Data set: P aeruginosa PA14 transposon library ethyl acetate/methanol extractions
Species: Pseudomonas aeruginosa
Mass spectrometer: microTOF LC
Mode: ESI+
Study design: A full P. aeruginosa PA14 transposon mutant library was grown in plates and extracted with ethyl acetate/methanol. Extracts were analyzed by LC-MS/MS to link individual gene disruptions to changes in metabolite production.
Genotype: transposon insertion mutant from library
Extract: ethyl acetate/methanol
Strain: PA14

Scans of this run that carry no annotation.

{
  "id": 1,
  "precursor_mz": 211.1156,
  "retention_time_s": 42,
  "mzs": [86.1119, 110.0675, 111.0795, 116.0513, 145.0118, 167.0691, 168.0740, 169.0771, 183.0993, 196.0702, 197.0831],
  "intensities": [23, 32, 33, 24, 30, 17, 87, 68, 100, 58, 17]
}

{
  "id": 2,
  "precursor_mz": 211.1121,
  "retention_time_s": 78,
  "mzs": [94.0589, 110.0674, 154.0836, 156.0760, 156.1636, 166.0653, 167.1678, 168.0743, 169.0711, 179.0667, 182.1246, 183.0959, 184.0912, 196.0670, 198.0815],
  "intensities": [13, 8, 8, 9, 10, 8, 10, 100, 9, 17, 8, 39, 21, 47, 7]
}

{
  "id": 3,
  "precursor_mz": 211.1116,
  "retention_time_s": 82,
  "mzs": [72.0469, 122.0034, 145.1346, 168.0710, 169.0689, 181.0855, 182.0905, 183.0961, 184.0930, 196.0686, 197.1045],
  "intensities": [11, 9, 16, 100, 11, 7, 8, 35, 12, 70, 7]
}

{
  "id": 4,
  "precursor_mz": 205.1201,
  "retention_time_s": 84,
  "mzs": [91.0606, 110.0809, 115.0590, 116.0647, 117.0665, 118.0705, 119.0742, 127.0605, 130.0683, 132.0780, 142.0685, 143.0767, 144.0809, 146.0645, 147.0651, 169.0689, 170.0663, 171.0700],
  "intensities": [11, 11, 19, 7, 20, 100, 7, 7, 14, 9, 19, 36, 22, 73, 14, 9, 28, 7]
}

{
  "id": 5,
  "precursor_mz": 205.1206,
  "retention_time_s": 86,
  "mzs": [91.0584, 92.0546, 115.0596, 117.0642, 118.0703, 130.0700, 132.0849, 142.0703, 143.0772, 144.0825, 145.0879, 146.0641, 147.0730, 159.0992, 160.0750, 166.0655, 170.0656, 188.0712],
  "intensities": [13, 6, 37, 31, 100, 10, 18, 12, 41, 30, 8, 66, 11, 7, 5, 5, 24, 5]
}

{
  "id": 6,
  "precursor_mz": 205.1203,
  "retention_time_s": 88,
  "mzs": [115.0599, 116.0650, 117.0650, 118.0717, 128.0559, 130.0713, 132.0873, 134.0662, 142.0698, 143.0780, 144.0839, 145.0885, 146.0635, 147.0662, 156.0602, 160.0858, 170.0613, 188.0772],
  "intensities": [44, 11, 15, 76, 15, 23, 39, 7, 16, 55, 49, 23, 100, 10, 8, 13, 19, 15]
}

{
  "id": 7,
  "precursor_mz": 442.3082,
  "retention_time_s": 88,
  "mzs": [70.0717, 115.0920, 129.1163, 165.1059, 169.1395, 173.1460, 185.1704, 187.1133, 214.1474, 215.1419, 228.9073, 230.1171, 231.1232, 233.0779, 244.1270, 314.0030, 322.1423, 329.1982],
  "intensities": [16, 6, 10, 7, 5, 10, 22, 8, 8, 6, 6, 100, 18, 16, 16, 10, 7, 6]
}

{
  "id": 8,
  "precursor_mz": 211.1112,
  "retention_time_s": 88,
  "mzs": [84.9624, 110.0742, 140.0655, 141.0630, 154.0759, 166.0655, 167.0526, 168.0731, 169.0729, 182.0828, 183.0984, 184.1000, 193.0804, 196.0693, 197.0722, 198.0780],
  "intensities": [7, 5, 7, 10, 8, 9, 9, 100, 14, 5, 24, 9, 9, 41, 17, 12]
}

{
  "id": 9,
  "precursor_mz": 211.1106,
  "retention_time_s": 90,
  "mzs": [72.0469, 84.9624, 105.0505, 135.0940, 138.1260, 154.9871, 167.0526, 168.0712, 169.0841, 181.0786, 182.0818, 182.9860, 183.0972, 184.0985, 196.0696, 197.0687],
  "intensities": [7, 9, 8, 8, 10, 14, 8, 100, 9, 16, 9, 9, 89, 14, 48, 8]
}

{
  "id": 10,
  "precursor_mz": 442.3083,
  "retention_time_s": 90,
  "mzs": [70.0752, 72.0848, 133.0717, 144.0845, 167.0856, 176.0939, 185.1681, 212.1280, 213.0917, 213.1610, 214.0914, 227.1015, 230.1187, 231.1137, 233.0893, 234.0762, 244.1281, 264.1432],
  "intensities": [7, 8, 6, 9, 9, 9, 16, 6, 18, 6, 14, 10, 100, 12, 11, 7, 11, 6]
}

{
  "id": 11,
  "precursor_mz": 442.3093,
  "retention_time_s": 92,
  "mzs": [70.0698, 86.0942, 87.1057, 133.0644, 134.0686, 147.0684, 173.1415, 185.1678, 186.1642, 211.1637, 212.1095, 213.0942, 230.1179, 233.0723, 244.1316, 272.0542, 287.0478, 327.1728],
  "intensities": [14, 9, 5, 17, 8, 7, 11, 9, 5, 5, 8, 18, 100, 23, 21, 6, 9, 7]
}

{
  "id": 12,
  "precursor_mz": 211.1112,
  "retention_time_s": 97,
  "mzs": [110.0741, 128.0504, 138.0885, 142.0564, 144.0768, 154.9077, 166.0654, 166.9949, 168.0714, 169.0770, 179.0668, 181.0889, 183.0964, 184.0954, 193.0849, 194.0824, 196.0702, 197.0710],
  "intensities": [5, 4, 5, 3, 3, 4, 4, 3, 100, 7, 3, 4, 56, 4, 6, 4, 73, 9]
}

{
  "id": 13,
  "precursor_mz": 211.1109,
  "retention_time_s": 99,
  "mzs": [131.0647, 141.0668, 142.0566, 143.0459, 145.0425, 156.0808, 167.0692, 168.0737, 169.0775, 170.0846, 175.0889, 179.0669, 181.0856, 182.0893, 183.0964, 184.0964, 196.0685, 197.0721],
  "intensities": [2, 5, 3, 2, 3, 3, 2, 100, 12, 3, 3, 3, 2, 8, 54, 7, 41, 12]
}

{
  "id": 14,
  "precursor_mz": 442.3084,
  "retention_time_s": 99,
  "mzs": [70.0699, 84.0484, 86.1060, 130.0669, 133.0644, 147.0840, 148.0828, 151.0920, 185.1702, 186.1816, 213.0917, 230.1197, 231.1177, 233.0749, 234.0764, 244.1355, 315.7224, 329.1849],
  "intensities": [6, 3, 3, 5, 11, 4, 3, 3, 12, 5, 17, 100, 12, 26, 3, 18, 3, 6]
}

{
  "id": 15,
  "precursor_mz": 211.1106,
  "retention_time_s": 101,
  "mzs": [98.0633, 142.0632, 143.0689, 154.0761, 166.0740, 167.0694, 168.0722, 169.0753, 181.0772, 182.0863, 183.0927, 184.1029, 193.0745, 196.0669, 197.0733],
  "intensities": [4, 4, 4, 5, 3, 8, 100, 22, 4, 5, 28, 6, 6, 45, 18]
}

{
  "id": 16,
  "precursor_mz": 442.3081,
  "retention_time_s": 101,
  "mzs": [70.0593, 86.1002, 116.0764, 128.1262, 130.0525, 147.0800, 169.1686, 173.1364, 174.1373, 185.1684, 201.1388, 213.1059, 230.1175, 231.1138, 233.0792, 241.0914, 244.1345, 329.1825],
  "intensities": [4, 15, 9, 5, 13, 23, 3, 7, 4, 15, 3, 4, 100, 20, 12, 3, 21, 6]
}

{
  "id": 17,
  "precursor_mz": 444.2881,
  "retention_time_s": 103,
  "mzs": [70.0699, 84.0484, 130.0547, 147.0804, 159.1008, 169.1402, 173.1347, 174.1288, 186.1729, 197.1331, 213.0950, 227.1134, 230.1201, 231.0921, 235.0722, 244.1348, 245.1355, 433.2155],
  "intensities": [10, 4, 4, 15, 4, 10, 19, 4, 7, 7, 9, 14, 20, 8, 7, 100, 12, 5]
}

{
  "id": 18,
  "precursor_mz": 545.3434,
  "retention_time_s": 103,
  "mzs": [119.0841, 153.1044, 169.1436, 171.1168, 195.0826, 197.0778, 202.1246, 212.1003, 213.0944, 215.1424, 230.1207, 231.1281, 242.1613, 254.0784, 283.0983, 316.1903, 331.1622, 338.1825],
  "intensities": [22, 15, 15, 16, 11, 12, 13, 11, 14, 100, 59, 16, 11, 11, 13, 36, 34, 11]
}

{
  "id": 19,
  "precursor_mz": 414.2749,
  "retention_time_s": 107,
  "mzs": [70.0699, 86.1030, 116.0788, 130.0545, 143.1247, 147.0821, 174.0530, 184.1260, 199.1100, 206.0909, 213.1259, 215.1345, 227.1114, 229.1638, 230.1241, 234.1641, 244.1340, 245.1331],
  "intensities": [5, 8, 7, 12, 21, 33, 5, 5, 5, 6, 30, 6, 17, 5, 6, 5, 100, 19]
}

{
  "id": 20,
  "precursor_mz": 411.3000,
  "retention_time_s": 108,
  "mzs": [70.0699, 71.0711, 72.0848, 86.1001, 116.0857, 143.1221, 147.0802, 161.1333, 193.0273, 201.1431, 213.1274, 214.1288, 227.1081, 233.1216, 244.1340, 245.1461, 268.1677, 310.0847],
  "intensities": [14, 11, 9, 16, 10, 9, 17, 8, 8, 7, 91, 13, 20, 8, 100, 9, 8, 11]
}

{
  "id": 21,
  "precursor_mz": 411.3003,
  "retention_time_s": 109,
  "mzs": [70.0743, 100.0868, 120.0818, 125.0779, 130.0522, 136.0735, 147.0807, 158.0811, 171.1520, 199.1499, 213.1299, 214.1298, 221.1053, 222.1016, 229.1674, 244.1302, 261.1266, 282.1548],
  "intensities": [8, 10, 8, 6, 9, 6, 20, 7, 8, 8, 100, 7, 7, 7, 10, 31, 7, 7]
}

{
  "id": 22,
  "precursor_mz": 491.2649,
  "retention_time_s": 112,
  "mzs": [70.0698, 137.0717, 147.0760, 154.0520, 171.0816, 181.0659, 182.0510, 183.0548, 199.0652, 200.0775, 217.1298, 227.0688, 229.1607, 230.1562, 244.1347, 245.1313, 263.0700, 341.1798],
  "intensities": [12, 9, 20, 19, 21, 10, 34, 15, 10, 11, 24, 9, 100, 20, 34, 12, 15, 27]
}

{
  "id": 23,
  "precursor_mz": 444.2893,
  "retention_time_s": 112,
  "mzs": [70.0689, 73.0893, 86.1040, 130.0595, 147.0800, 169.0604, 173.1326, 180.0489, 185.1131, 199.1139, 213.1358, 214.1353, 230.1263, 231.0962, 244.1341, 245.1311, 263.1080, 268.1151],
  "intensities": [13, 12, 19, 12, 32, 16, 35, 15, 12, 14, 23, 16, 12, 16, 100, 23, 30, 13]
}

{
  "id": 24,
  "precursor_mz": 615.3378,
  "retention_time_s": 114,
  "mzs": [129.1054, 131.1085, 150.0588, 181.1000, 205.1013, 222.1273, 224.1636, 229.1633, 240.1399, 247.1160, 248.1176, 314.1838, 323.1805, 340.1428, 351.1693, 352.1731, 369.1841, 466.2173],
  "intensities": [6, 4, 11, 12, 8, 10, 5, 7, 15, 100, 25, 5, 5, 8, 9, 5, 38, 5]
}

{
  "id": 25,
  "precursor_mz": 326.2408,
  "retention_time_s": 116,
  "mzs": [70.0692, 84.0835, 98.0694, 100.0423, 116.0740, 145.0502, 181.0941, 183.1588, 185.1654, 190.0368, 194.1003, 213.1289, 214.1312, 229.1581, 235.0916, 240.7943, 248.0388, 262.0857],
  "intensities": [14, 8, 9, 7, 14, 8, 8, 14, 9, 10, 8, 100, 11, 12, 8, 9, 7, 8]
}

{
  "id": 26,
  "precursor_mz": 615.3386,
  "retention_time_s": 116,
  "mzs": [129.1061, 130.0451, 181.1026, 195.1176, 197.1403, 209.0940, 210.0998, 229.1568, 247.1186, 248.1156, 258.1146, 333.1491, 351.1779, 352.1182, 368.1818, 369.1807, 372.6732, 386.1749],
  "intensities": [22, 9, 9, 10, 11, 10, 13, 12, 100, 15, 16, 19, 12, 9, 11, 28, 11, 11]
}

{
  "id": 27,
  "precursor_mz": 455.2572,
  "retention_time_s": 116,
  "mzs": [70.0698, 86.1001, 129.1091, 157.1051, 167.0856, 169.1366, 177.0002, 209.0990, 215.1422, 226.1255, 229.1677, 241.0970, 248.1392, 294.1213, 317.2191, 338.1414, 395.2022, 401.1037],
  "intensities": [7, 13, 9, 6, 19, 31, 7, 11, 100, 11, 6, 7, 8, 6, 7, 6, 9, 7]
}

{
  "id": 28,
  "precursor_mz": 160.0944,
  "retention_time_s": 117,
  "mzs": [89.0404, 91.0545, 105.0767, 106.0722, 116.0582, 117.0587, 130.0741, 131.0793, 132.0830, 142.0687, 158.0573],
  "intensities": [55, 49, 35, 73, 51, 76, 56, 40, 100, 87, 44]
}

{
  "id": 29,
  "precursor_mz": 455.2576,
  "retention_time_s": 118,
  "mzs": [70.0713, 167.0829, 169.1360, 173.0956, 181.0989, 185.1740, 195.0838, 196.0856, 211.1544, 215.1428, 216.1436, 225.1234, 229.1155, 241.0886, 245.1222, 260.0942, 274.0976, 397.1814],
  "intensities": [25, 10, 26, 8, 7, 7, 13, 6, 7, 100, 16, 7, 6, 7, 15, 8, 6, 5]
}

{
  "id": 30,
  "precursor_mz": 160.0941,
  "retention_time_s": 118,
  "mzs": [91.0635, 92.0607, 105.0767, 115.0578, 116.0619, 117.0609, 118.0700, 130.0741, 132.0480, 140.0580, 142.0717, 143.0763, 145.0512],
  "intensities": [31, 60, 36, 100, 39, 79, 61, 29, 28, 36, 32, 31, 39]
}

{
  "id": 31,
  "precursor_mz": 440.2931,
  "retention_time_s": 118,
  "mzs": [129.1091, 167.0842, 171.0805, 183.1528, 186.0772, 195.0835, 196.0720, 199.1231, 211.1485, 212.1085, 213.0975, 229.1597, 230.1177, 239.0664, 256.1316, 308.1733, 310.1475, 327.1760],
  "intensities": [6, 30, 11, 15, 7, 11, 23, 8, 21, 100, 13, 19, 8, 6, 6, 7, 7, 35]
}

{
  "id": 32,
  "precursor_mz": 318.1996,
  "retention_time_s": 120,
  "mzs": [70.0699, 84.0835, 86.1018, 120.0854, 125.0775, 130.0699, 153.1048, 173.1376, 185.1037, 199.1322, 203.1221, 217.1363, 227.1221, 228.1258, 244.1686, 255.1133, 300.1790, 301.1862],
  "intensities": [19, 14, 13, 31, 26, 13, 17, 21, 14, 21, 14, 19, 41, 24, 16, 20, 100, 26]
}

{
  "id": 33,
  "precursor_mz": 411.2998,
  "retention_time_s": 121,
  "mzs": [70.0680, 110.0742, 116.0788, 117.0767, 129.0729, 130.0524, 162.1057, 171.1489, 172.0239, 172.1577, 209.1217, 211.1174, 213.1284, 214.1322, 215.1373, 233.1800, 252.1010, 294.0448],
  "intensities": [15, 9, 6, 9, 8, 7, 7, 7, 7, 8, 9, 7, 100, 13, 8, 7, 9, 10]
}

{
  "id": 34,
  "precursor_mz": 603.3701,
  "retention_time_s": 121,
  "mzs": [70.0699, 136.0795, 147.0855, 169.1399, 181.0997, 197.1333, 227.1062, 228.1154, 233.1328, 244.1348, 245.1361, 246.1332, 261.1247, 342.1949, 360.1994, 407.1979, 423.1910, 504.2500],
  "intensities": [5, 7, 13, 14, 6, 13, 10, 5, 18, 100, 10, 5, 6, 6, 9, 11, 5, 9]
}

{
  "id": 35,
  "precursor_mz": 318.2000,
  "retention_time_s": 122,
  "mzs": [70.0697, 84.0885, 102.0965, 120.0873, 125.0766, 130.0832, 135.0941, 153.1087, 173.0995, 181.1044, 187.1222, 193.0983, 227.1196, 228.1239, 244.1712, 255.1167, 300.1730, 301.1734],
  "intensities": [18, 11, 8, 12, 11, 9, 15, 15, 8, 18, 8, 8, 43, 15, 15, 12, 100, 15]
}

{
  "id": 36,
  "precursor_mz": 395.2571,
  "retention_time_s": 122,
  "mzs": [70.0715, 110.0753, 120.0891, 149.8645, 152.1045, 155.0963, 199.1108, 207.1418, 208.1091, 217.1244, 231.0922, 249.1054, 250.1113, 266.1295, 267.1259, 329.1378, 339.2108, 363.1812],
  "intensities": [14, 100, 21, 10, 12, 84, 11, 12, 17, 100, 19, 45, 10, 100, 55, 13, 12, 22]
}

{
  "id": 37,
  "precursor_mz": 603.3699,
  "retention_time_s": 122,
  "mzs": [70.0688, 136.0812, 147.0805, 169.1381, 197.1329, 227.1070, 231.0980, 233.1334, 244.1355, 245.1375, 246.1345, 261.1277, 360.1924, 407.1951, 504.2485],
  "intensities": [4, 7, 13, 9, 23, 4, 3, 14, 100, 10, 3, 7, 5, 9, 6]
}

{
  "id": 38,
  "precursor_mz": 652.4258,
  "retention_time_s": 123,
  "mzs": [180.1194, 207.1040, 208.1098, 209.0954, 211.1507, 217.1259, 218.1255, 226.1245, 276.1724, 296.1693, 314.1786, 315.1837, 321.1959, 322.1799, 339.2106, 436.2666, 634.3721, 635.3768],
  "intensities": [6, 4, 15, 6, 4, 42, 5, 7, 8, 4, 100, 13, 9, 16, 22, 4, 6, 5]
}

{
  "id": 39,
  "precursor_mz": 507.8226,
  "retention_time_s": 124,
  "mzs": [70.0698, 110.0787, 155.1004, 180.1165, 191.0877, 217.1231, 235.1196, 237.1231, 266.1285, 300.1472, 314.1749, 328.1786, 345.1719, 346.1519, 363.1792, 473.2316, 474.2134, 491.2475],
  "intensities": [22, 22, 28, 20, 30, 100, 19, 20, 49, 19, 88, 18, 33, 27, 50, 19, 28, 20]
}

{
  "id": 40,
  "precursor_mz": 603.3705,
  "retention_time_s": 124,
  "mzs": [70.0719, 136.0816, 147.0800, 169.1384, 197.1311, 227.1058, 233.1318, 244.1355, 245.1377, 246.1376, 261.1306, 360.1945, 361.2000, 407.1966, 408.1995, 457.2509, 504.2500, 505.2615],
  "intensities": [3, 8, 12, 11, 17, 7, 13, 100, 9, 6, 5, 7, 3, 9, 4, 3, 6, 3]
}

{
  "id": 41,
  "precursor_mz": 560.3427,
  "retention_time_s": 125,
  "mzs": [70.0672, 86.1000, 140.0730, 168.0665, 185.0938, 186.0986, 187.0805, 203.1056, 204.1078, 217.1232, 218.1258, 231.1028, 232.1039, 244.1291, 245.1167, 327.1727, 330.2039, 344.1818],
  "intensities": [3, 5, 5, 6, 5, 2, 3, 29, 7, 100, 8, 60, 4, 2, 9, 3, 4, 3]
}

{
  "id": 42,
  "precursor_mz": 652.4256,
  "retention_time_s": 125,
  "mzs": [208.1109, 213.1351, 215.1372, 217.1220, 226.1215, 268.1675, 276.1739, 277.1741, 314.1776, 315.1724, 321.1921, 322.1731, 339.2043, 340.2108, 349.2430, 427.2569, 436.2618, 634.3584],
  "intensities": [17, 5, 5, 24, 19, 5, 13, 6, 100, 18, 12, 8, 24, 5, 5, 7, 9, 15]
}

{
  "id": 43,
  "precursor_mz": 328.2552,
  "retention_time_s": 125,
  "mzs": [70.0698, 72.0848, 86.1000, 98.0631, 121.0828, 146.0344, 168.0757, 169.1374, 183.1492, 185.1770, 207.0986, 208.1089, 209.1079, 213.1251, 215.1445, 229.1578, 296.1689, 322.1818],
  "intensities": [19, 7, 11, 12, 7, 7, 8, 15, 19, 7, 11, 17, 7, 17, 12, 100, 9, 11]
}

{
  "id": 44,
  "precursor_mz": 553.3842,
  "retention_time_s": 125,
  "mzs": [130.0523, 147.0789, 167.0856, 183.1508, 196.0615, 211.1480, 212.1087, 217.1238, 227.1047, 229.1523, 230.1168, 244.1348, 245.1341, 264.1386, 310.2092, 325.1949, 327.1698, 440.2471],
  "intensities": [7, 22, 5, 11, 6, 22, 21, 6, 7, 5, 5, 100, 11, 6, 5, 6, 7, 5]
}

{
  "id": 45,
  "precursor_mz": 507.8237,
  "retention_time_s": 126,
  "mzs": [110.0758, 191.0856, 208.1161, 209.0921, 213.1252, 217.1226, 235.1277, 237.1205, 246.1269, 266.1285, 314.1763, 327.1621, 345.1718, 346.1593, 363.1820, 473.2305, 474.2194, 491.2455],
  "intensities": [20, 18, 17, 13, 11, 100, 11, 17, 13, 25, 42, 10, 25, 22, 26, 16, 22, 11]
}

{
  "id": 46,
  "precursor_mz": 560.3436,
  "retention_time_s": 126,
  "mzs": [101.0777, 167.0928, 168.0593, 169.1002, 176.1024, 188.0999, 196.1214, 203.1080, 217.1237, 218.1255, 231.1029, 244.1279, 245.1200, 251.1422, 316.2065, 385.1674, 448.2692, 541.7643],
  "intensities": [6, 8, 6, 12, 6, 6, 5, 22, 100, 10, 42, 7, 21, 6, 6, 5, 6, 7]
}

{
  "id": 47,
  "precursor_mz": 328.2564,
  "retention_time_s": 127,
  "mzs": [70.0711, 101.0713, 169.1368, 183.0637, 183.1478, 185.1654, 188.0300, 194.1003, 208.1089, 209.1032, 213.1332, 215.1441, 229.1614, 245.0263, 245.1660, 259.1428, 296.1581, 297.0802],
  "intensities": [26, 11, 17, 10, 22, 10, 8, 9, 13, 8, 9, 34, 100, 9, 8, 8, 8, 8]
}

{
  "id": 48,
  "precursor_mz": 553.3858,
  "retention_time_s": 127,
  "mzs": [70.0704, 147.0832, 169.1406, 183.1537, 197.1341, 211.1483, 212.1067, 227.1087, 229.1637, 244.1345, 245.1357, 310.2303, 323.3333, 327.1799, 343.1998, 407.2613, 440.2396, 441.3459],
  "intensities": [3, 12, 4, 14, 3, 26, 4, 8, 5, 100, 14, 5, 3, 4, 4, 3, 3, 3]
}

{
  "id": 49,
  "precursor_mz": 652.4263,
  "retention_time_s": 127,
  "mzs": [180.1261, 181.1026, 208.1171, 211.1488, 217.1263, 226.1349, 244.1331, 314.1757, 315.1797, 316.1909, 318.1961, 322.1774, 339.2106, 364.2188, 545.0629, 584.7031, 596.6002, 634.3693],
  "intensities": [8, 13, 10, 8, 35, 7, 7, 100, 17, 9, 7, 17, 24, 7, 7, 7, 10, 26]
}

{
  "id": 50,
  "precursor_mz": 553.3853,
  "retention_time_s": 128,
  "mzs": [70.0699, 130.0542, 147.0801, 169.1376, 183.1528, 197.1289, 198.1276, 211.1488, 212.1474, 227.1070, 229.1591, 244.1351, 245.1372, 310.2189, 327.1620, 343.2054, 440.2546],
  "intensities": [8, 3, 11, 3, 10, 4, 2, 27, 6, 9, 7, 100, 12, 3, 2, 5, 3]
}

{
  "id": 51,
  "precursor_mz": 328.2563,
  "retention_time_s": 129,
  "mzs": [70.0700, 84.0836, 86.0988, 155.1541, 169.1369, 170.0652, 177.0599, 183.1503, 185.1716, 208.1137, 211.0900, 213.1323, 215.1443, 216.1460, 220.1214, 229.1613, 312.1202, 321.2056],
  "intensities": [17, 8, 14, 7, 10, 7, 7, 13, 10, 9, 7, 9, 100, 14, 9, 42, 8, 8]
}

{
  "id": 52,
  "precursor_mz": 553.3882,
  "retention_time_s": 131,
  "mzs": [70.0701, 86.1003, 130.0542, 147.0805, 169.1378, 183.1542, 197.1332, 211.1487, 212.1509, 227.1079, 244.1354, 245.1353, 310.2160, 343.2031],
  "intensities": [3, 2, 3, 11, 3, 11, 2, 23, 3, 4, 100, 9, 4, 3]
}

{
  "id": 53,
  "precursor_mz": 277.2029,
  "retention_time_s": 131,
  "mzs": [70.0700, 84.0473, 86.1007, 102.0606, 123.0688, 130.0554, 147.0795, 169.1374, 183.1541, 184.1562, 196.0679, 211.1478, 212.1498, 227.1149, 244.1369, 264.2123, 265.1907, 275.0377],
  "intensities": [100, 53, 45, 12, 9, 17, 24, 46, 59, 12, 16, 76, 24, 31, 24, 19, 10, 12]
}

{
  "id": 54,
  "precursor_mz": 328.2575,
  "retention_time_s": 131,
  "mzs": [70.0645, 83.0696, 86.1001, 129.1019, 149.0695, 170.1398, 181.1027, 182.0905, 183.1500, 184.1566, 188.0649, 192.0986, 208.1089, 209.1345, 211.1544, 215.1416, 216.1411, 229.1621],
  "intensities": [10, 11, 10, 9, 10, 13, 12, 10, 12, 9, 9, 9, 8, 9, 12, 100, 27, 45]
}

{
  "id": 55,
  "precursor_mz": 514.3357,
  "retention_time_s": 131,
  "mzs": [127.0892, 132.1074, 155.0863, 159.0798, 169.1349, 187.0763, 197.1306, 198.1350, 243.1389, 244.1403, 254.1534, 256.1332, 284.1300, 302.1411, 355.2072, 397.2093, 415.2237, 416.2144],
  "intensities": [13, 12, 34, 14, 18, 23, 17, 9, 29, 26, 9, 14, 75, 27, 13, 16, 100, 16]
}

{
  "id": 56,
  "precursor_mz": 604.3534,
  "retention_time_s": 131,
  "mzs": [116.0740, 169.1371, 197.1335, 201.1279, 227.1047, 228.1179, 229.1250, 233.1303, 234.1367, 245.1217, 261.1265, 326.1766, 327.1846, 360.1940, 361.1866, 442.2479, 461.2269, 489.2379],
  "intensities": [21, 57, 43, 20, 49, 17, 28, 49, 18, 27, 100, 85, 22, 44, 17, 22, 24, 78]
}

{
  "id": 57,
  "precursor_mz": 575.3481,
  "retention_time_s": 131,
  "mzs": [70.0699, 198.1212, 217.1349, 218.1395, 219.1480, 226.1222, 234.1126, 244.1372, 245.1331, 246.1381, 323.1691, 331.1645, 332.1689, 342.1877, 350.2133, 428.2175, 447.2647, 530.2991],
  "intensities": [17, 20, 100, 17, 16, 63, 15, 38, 39, 16, 20, 74, 22, 19, 16, 78, 31, 25]
}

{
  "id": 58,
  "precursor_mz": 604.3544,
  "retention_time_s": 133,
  "mzs": [70.0707, 116.0763, 136.0804, 169.1397, 197.1346, 227.1070, 233.1340, 245.1190, 261.1297, 262.1308, 326.1767, 327.1772, 360.1997, 361.2043, 441.2376, 461.2426, 489.2393, 490.2374],
  "intensities": [16, 16, 39, 61, 56, 100, 84, 22, 95, 18, 79, 13, 56, 15, 23, 25, 51, 19]
}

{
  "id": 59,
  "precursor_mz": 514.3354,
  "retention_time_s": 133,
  "mzs": [102.0605, 127.0916, 132.1035, 155.0854, 159.0839, 187.0760, 197.1331, 243.1425, 284.1276, 285.1317, 302.1410, 328.1490, 369.2109, 383.1904, 415.2222, 416.2257, 417.2330, 467.6924],
  "intensities": [14, 31, 16, 34, 17, 37, 36, 25, 95, 13, 20, 10, 11, 10, 100, 14, 11, 10]
}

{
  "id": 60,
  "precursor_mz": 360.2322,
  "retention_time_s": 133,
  "mzs": [70.0698, 112.0894, 116.0787, 120.0863, 121.0898, 125.0779, 160.0910, 181.1111, 183.1458, 184.0826, 217.1331, 224.0915, 228.1086, 229.1628, 230.1604, 231.1596, 263.1381, 281.2028],
  "intensities": [13, 6, 6, 6, 7, 6, 7, 6, 12, 6, 13, 7, 7, 100, 25, 9, 13, 6]
}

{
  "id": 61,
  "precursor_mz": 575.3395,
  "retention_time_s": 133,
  "mzs": [115.0945, 120.0864, 175.0887, 195.1145, 198.1211, 216.0980, 217.1369, 218.1428, 226.1235, 245.1318, 246.1324, 251.1550, 314.1417, 331.1649, 332.1658, 342.1779, 428.2158, 429.2211],
  "intensities": [15, 44, 17, 33, 15, 34, 100, 30, 29, 48, 12, 12, 28, 47, 19, 17, 78, 34]
}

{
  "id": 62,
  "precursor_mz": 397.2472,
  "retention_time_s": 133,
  "mzs": [84.0483, 110.0747, 113.0768, 116.0715, 143.1241, 155.0957, 156.0760, 171.1112, 183.1434, 199.0870, 200.1136, 229.1588, 235.1403, 266.1280, 326.1012, 345.1724, 363.1852, 373.2761],
  "intensities": [7, 18, 7, 8, 24, 13, 12, 12, 10, 7, 7, 100, 8, 28, 7, 7, 10, 7]
}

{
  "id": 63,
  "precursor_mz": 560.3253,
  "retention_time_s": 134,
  "mzs": [120.0869, 169.1023, 170.1063, 181.1025, 189.1239, 213.0985, 217.1359, 218.1342, 230.1175, 245.1217, 246.1190, 263.1503, 299.1687, 315.1786, 316.1763, 360.1986, 392.1786, 550.7919],
  "intensities": [17, 41, 8, 8, 8, 8, 29, 8, 8, 100, 19, 14, 13, 9, 15, 15, 19, 8]
}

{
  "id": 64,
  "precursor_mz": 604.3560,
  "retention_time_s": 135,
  "mzs": [136.0820, 137.0800, 169.1375, 197.1341, 227.1078, 229.1215, 233.1309, 245.1202, 261.1288, 262.1281, 326.1766, 327.1766, 328.1790, 360.1967, 441.2353, 461.2372, 489.2351, 490.2445],
  "intensities": [53, 12, 81, 26, 90, 16, 87, 13, 100, 15, 83, 25, 12, 60, 31, 15, 77, 14]
}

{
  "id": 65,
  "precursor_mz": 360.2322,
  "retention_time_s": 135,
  "mzs": [70.0680, 104.0563, 125.0781, 165.0568, 173.0987, 181.0990, 183.1529, 184.1560, 201.1182, 211.1545, 217.1405, 229.1597, 230.1633, 239.1454, 247.1362, 312.2029, 321.1480, 327.1730],
  "intensities": [11, 8, 3, 2, 2, 3, 6, 2, 3, 4, 4, 100, 14, 2, 2, 2, 2, 2]
}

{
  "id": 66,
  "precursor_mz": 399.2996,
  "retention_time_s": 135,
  "mzs": [72.0867, 90.0598, 112.0760, 116.0625, 143.1330, 170.0484, 183.1500, 205.1039, 212.1003, 215.1374, 229.1597, 230.1647, 231.1502, 268.1542, 284.1503, 322.1898, 341.1076, 386.2567],
  "intensities": [14, 9, 7, 8, 7, 8, 23, 9, 10, 8, 100, 19, 8, 7, 8, 7, 8, 8]
}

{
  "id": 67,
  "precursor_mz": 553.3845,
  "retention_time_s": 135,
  "mzs": [98.0632, 147.0782, 183.1517, 207.0621, 211.1464, 212.0952, 213.1255, 227.1116, 229.1588, 230.1149, 244.1352, 245.1246, 292.1243, 307.1845, 325.1929, 336.6838, 440.2548, 447.9186],
  "intensities": [10, 31, 17, 9, 94, 11, 14, 11, 18, 22, 100, 37, 10, 10, 11, 10, 15, 12]
}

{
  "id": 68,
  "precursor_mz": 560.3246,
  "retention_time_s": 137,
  "mzs": [70.0698, 120.0880, 141.1070, 148.0673, 169.1023, 217.1362, 227.1019, 245.1192, 246.1226, 298.1640, 316.1720, 392.1850, 393.2007, 413.2276, 489.2314],
  "intensities": [3, 6, 10, 2, 36, 10, 3, 100, 12, 4, 7, 7, 2, 4, 3]
}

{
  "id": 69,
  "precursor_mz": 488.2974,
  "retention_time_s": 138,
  "mzs": [70.0699, 120.0849, 126.0596, 130.0524, 147.0738, 168.0841, 171.1223, 183.1569, 189.1417, 195.1202, 217.1372, 233.1312, 244.1350, 245.1298, 280.9680, 283.1197, 341.1884, 342.1787],
  "intensities": [9, 29, 11, 18, 7, 7, 11, 23, 9, 10, 50, 12, 87, 18, 7, 7, 100, 9]
}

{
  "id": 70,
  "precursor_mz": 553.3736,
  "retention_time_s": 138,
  "mzs": [120.0890, 197.1346, 211.1471, 212.1134, 213.0957, 229.1606, 230.1184, 231.1283, 237.1584, 244.1359, 245.1164, 246.1217, 309.1529, 325.1904, 326.2104, 343.1945, 377.2278, 406.2008],
  "intensities": [9, 9, 32, 10, 14, 62, 100, 9, 8, 24, 33, 12, 15, 15, 12, 21, 9, 8]
}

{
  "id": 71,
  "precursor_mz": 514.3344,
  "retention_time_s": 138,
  "mzs": [84.0835, 102.0606, 116.0720, 147.1149, 155.0836, 159.0823, 159.1410, 187.0810, 209.1770, 225.1413, 229.1598, 240.1322, 267.1354, 284.1300, 312.1198, 360.6635, 363.1857, 415.2224],
  "intensities": [8, 9, 14, 8, 29, 29, 8, 17, 8, 8, 100, 7, 10, 17, 7, 7, 7, 28]
}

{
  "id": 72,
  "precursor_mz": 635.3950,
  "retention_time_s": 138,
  "mzs": [159.0928, 168.0759, 186.0947, 193.1248, 201.1341, 210.0907, 211.1453, 217.1238, 245.1362, 294.1816, 296.1692, 314.1754, 315.1803, 341.1866, 342.1762, 355.2006, 432.2077, 511.2580],
  "intensities": [6, 7, 7, 6, 7, 8, 6, 45, 10, 13, 8, 100, 9, 29, 7, 8, 7, 6]
}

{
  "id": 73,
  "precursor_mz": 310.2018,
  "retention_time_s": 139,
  "mzs": [70.0669, 84.0834, 98.1010, 104.0561, 120.0856, 121.0851, 129.1058, 131.0938, 147.1187, 148.1137, 201.1128, 217.1419, 218.1394, 226.1577, 243.1043, 244.1716, 245.1482, 300.1772],
  "intensities": [18, 9, 9, 14, 34, 10, 17, 9, 37, 14, 10, 25, 19, 18, 9, 100, 12, 57]
}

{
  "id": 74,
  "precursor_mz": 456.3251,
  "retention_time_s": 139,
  "mzs": [84.0484, 98.0631, 115.0922, 169.1411, 197.1350, 198.1253, 226.1234, 227.1266, 242.1554, 243.1431, 244.1355, 260.1646, 287.9015, 307.1842, 340.1939, 357.2169, 358.2238, 359.2384],
  "intensities": [13, 8, 11, 19, 28, 22, 100, 9, 50, 35, 13, 26, 9, 10, 51, 66, 11, 9]
}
